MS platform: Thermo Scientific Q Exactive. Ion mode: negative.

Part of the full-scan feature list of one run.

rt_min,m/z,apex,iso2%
15.65,152.047,4.8e4,-
15.65,153.031,4.7e4,-
15.65,140.072,4.7e4,-
15.65,104.035,4.5e4,-
15.65,139.088,4.4e4,-
15.65,152.072,4.4e4,-
15.65,127.070,4.3e4,-
15.65,166.098,4.3e4,-
15.65,168.103,4.1e4,-
15.65,213.113,4.0e4,-
15.65,125.072,3.9e4,-
15.65,138.056,3.8e4,-
15.65,253.217,3.8e4,-
15.65,152.092,3.8e4,-
15.65,154.087,3.7e4,-
15.65,197.082,3.5e4,-
15.65,179.083,3.4e4,-
15.65,143.056,3.3e4,-
15.66,96.939,1.2e5,-
15.66,141.071,1.2e5,-
15.67,156.998,1.7e5,-
15.67,198.983,3.9e4,-
15.71,173.957,4.6e4,-
15.72,280.910,4.1e4,-
15.73,78.982,3.4e4,-
15.76,97.001,1.1e5,-
15.76,141.071,8.6e4,-
15.79,185.072,5.2e4,-
15.83,135.045,8.2e4,-
15.87,154.941,6.3e4,-
15.87,175.946,6.1e4,-
15.87,94.951,4.3e4,-
15.88,155.064,7.1e4,-
15.89,200.943,1.1e5,-
15.89,173.957,5.6e4,-
15.89,95.010,4.8e4,-
15.90,135.045,7.8e4,-
15.93,278.921,5.4e4,-
15.93,176.944,4.2e4,-
15.93,372.971,4.1e4,-
15.94,155.063,6.9e4,-
15.97,179.038,3.5e5,-
15.97,124.052,2.1e5,-
15.97,269.212,1.2e5,-
15.97,135.045,9.9e4,-
15.97,297.243,9.0e4,-
15.97,131.091,8.4e4,-
15.97,271.228,5.4e4,-
15.97,191.113,3.5e4,-
15.98,116.035,9.5e4,-
15.98,92.034,8.7e4,-
15.98,118.051,7.0e4,-
16.04,293.997,1.1e5,-
16.04,260.910,3.5e4,-
16.06,173.957,7.7e4,-
16.07,141.071,1.0e5,-
16.07,97.000,9.8e4,-
16.07,155.064,7.8e4,-
16.17,154.940,8.0e4,-
16.18,140.963,1.0e5,-
16.23,154.940,7.9e4,-
16.24,140.964,1.0e5,-
16.26,130.061,3.2e5,-
16.26,116.035,1.1e5,-
16.26,118.051,1.0e5,-
16.26,92.034,9.8e4,-
16.26,346.260,9.1e4,-
16.26,97.000,8.5e4,-
16.26,130.051,7.6e4,-
16.26,144.067,5.7e4,-
16.26,77.015,4.5e4,-
16.27,141.071,1.0e5,-
16.27,155.064,8.0e4,-
16.27,95.010,5.7e4,-
16.28,157.006,1.0e5,-
16.30,124.052,2.6e5,-
16.30,269.212,1.2e5,-
16.30,271.228,7.7e4,-
16.30,172.098,4.1e4,-
16.31,140.963,1.1e5,-
16.31,154.940,8.5e4,-
16.40,94.951,5.5e4,-
16.41,140.964,8.6e4,-
16.41,154.941,7.1e4,-
16.41,96.939,7.0e4,-
16.42,95.010,6.3e4,-
16.43,124.052,2.9e5,-
16.43,141.071,1.1e5,-
16.43,164.072,9.1e4,-
16.43,97.000,8.9e4,-
16.43,224.166,8.6e4,-
16.43,271.228,8.6e4,-
16.43,297.243,8.0e4,-
16.43,155.064,7.9e4,-
16.43,159.103,7.6e4,-
16.43,213.150,6.6e4,-
16.43,125.055,5.9e4,-
16.43,173.118,5.2e4,-
16.43,158.082,5.0e4,-
16.43,201.150,3.7e4,-
